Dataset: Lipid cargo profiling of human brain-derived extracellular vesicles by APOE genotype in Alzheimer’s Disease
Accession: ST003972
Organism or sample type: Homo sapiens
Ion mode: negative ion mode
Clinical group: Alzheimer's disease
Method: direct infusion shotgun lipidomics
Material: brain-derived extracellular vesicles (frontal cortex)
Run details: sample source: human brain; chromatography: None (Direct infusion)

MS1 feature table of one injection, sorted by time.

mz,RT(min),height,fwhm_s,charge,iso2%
875.613,0.98,6.9e4,27,-,-
750.938,0.99,1.1e5,5,-,-
830.555,0.99,1.0e5,14,-,-
807.504,0.99,1.0e5,50,-,-
889.582,0.99,9.4e4,8,-,-
769.519,0.99,8.8e4,19,-,-
715.004,0.99,8.0e4,7,-,-
660.555,0.99,8.0e4,8,-,-
850.667,0.99,7.8e4,6,-,-
688.267,0.99,7.7e4,20,-,-
838.525,0.99,7.2e4,10,-,-
867.522,0.99,7.1e4,3,-,-
731.488,0.99,6.9e4,4,-,-
581.330,0.99,6.8e4,12,-,-
700.941,0.99,6.7e4,4,-,-
558.315,0.99,6.5e4,5,-,-
565.334,0.99,7.0e4,25,-,-
648.353,0.99,6.7e4,32,-,-
674.268,1.00,1.3e5,91,-,-
930.636,1.00,1.0e5,37,-,-
631.509,1.00,9.7e4,41,-,-
580.964,1.00,8.0e4,19,-,-
767.940,1.00,7.8e4,7,-,-
624.955,1.00,6.9e4,2,-,-
656.512,1.00,6.9e4,9,-,-
647.467,1.00,6.8e4,9,-,-
678.400,1.00,6.6e4,5,-,-
782.570,1.00,6.4e4,14,-,-
588.332,1.01,5.9e4,4,-,-
756.520,1.03,9.7e4,58,-,-
684.946,1.03,6.9e4,5,-,-
699.982,1.03,6.8e4,3,-,-
903.610,1.03,6.5e4,5,-,-
752.561,1.04,1.2e5,41,-,-
916.522,1.04,6.0e4,5,-,-
784.513,1.05,6.2e4,5,-,-
783.538,1.05,6.0e4,4,-,-
806.572,1.05,1.2e5,16,-,-
900.527,1.05,1.0e5,37,-,-
878.669,1.05,9.6e4,7,-,-
654.364,1.05,7.9e4,7,-,-
781.522,1.05,7.6e4,5,-,-
902.547,1.05,5.9e4,10,-,-
559.337,1.05,4.9e4,5,-,-
650.944,1.09,7.2e4,8,-,-
868.609,1.10,5.7e4,4,-,-
576.331,1.10,5.2e4,4,-,-
798.531,1.11,1.1e5,27,-,-
845.612,1.11,7.4e4,6,-,-
656.512,1.11,6.6e4,8,-,-
765.554,1.11,6.4e4,6,-,-
754.517,1.11,6.0e4,8,-,-
826.941,1.11,5.7e4,6,-,-
578.347,1.11,5.4e4,8,-,-
622.337,1.11,5.4e4,3,-,-
580.364,1.11,4.9e4,6,-,-
723.498,1.12,1.0e5,34,-,-
758.935,1.12,9.7e4,7,-,-
911.566,1.12,7.7e4,26,-,-
602.177,1.12,7.1e4,7,-,-
588.957,1.13,6.7e4,7,-,-
727.530,1.13,6.5e4,9,-,-
591.404,1.13,5.1e4,5,-,-
868.536,1.14,8.5e4,20,-,-
991.920,1.14,8.2e4,17,-,-
620.358,1.14,7.4e4,16,-,-
863.613,1.14,7.1e4,20,-,-
660.555,1.14,6.9e4,8,-,-
796.602,1.14,6.1e4,4,-,-
574.958,1.14,6.1e4,4,-,-
737.511,1.14,5.3e4,6,-,-
643.449,1.15,8.3e4,6,-,-
606.379,1.15,8.3e4,22,-,-
709.442,1.15,7.7e4,16,-,-
601.324,1.15,7.1e4,5,-,-
866.520,1.15,6.9e4,7,-,-
828.539,1.15,6.9e4,5,-,-
813.585,1.15,6.9e4,13,-,-
624.352,1.15,6.6e4,7,-,-
725.514,1.15,5.6e4,4,-,-
902.546,1.16,7.7e4,9,-,-
722.512,1.16,7.1e4,3,-,-
903.610,1.16,7.1e4,3,-,-
805.543,1.16,5.7e4,6,-,-
558.956,1.16,5.6e4,4,-,-
560.455,1.17,7.8e4,7,-,-
593.452,1.18,7.7e4,10,-,-
891.927,1.18,7.0e4,4,-,-
821.518,1.19,1.0e5,8,-,-
859.534,1.19,9.3e4,8,-,-
870.551,1.19,8.1e4,9,-,-
847.664,1.19,7.5e4,7,-,-
604.952,1.19,6.3e4,8,-,-
608.954,1.19,8.2e4,6,-,-
881.520,1.21,6.0e4,6,-,-
856.499,1.22,5.8e4,2,-,-
578.347,1.22,5.3e4,5,-,-
760.552,1.23,1.3e5,25,-,-
941.923,1.23,9.3e4,10,-,-
784.512,1.23,8.5e4,13,-,-
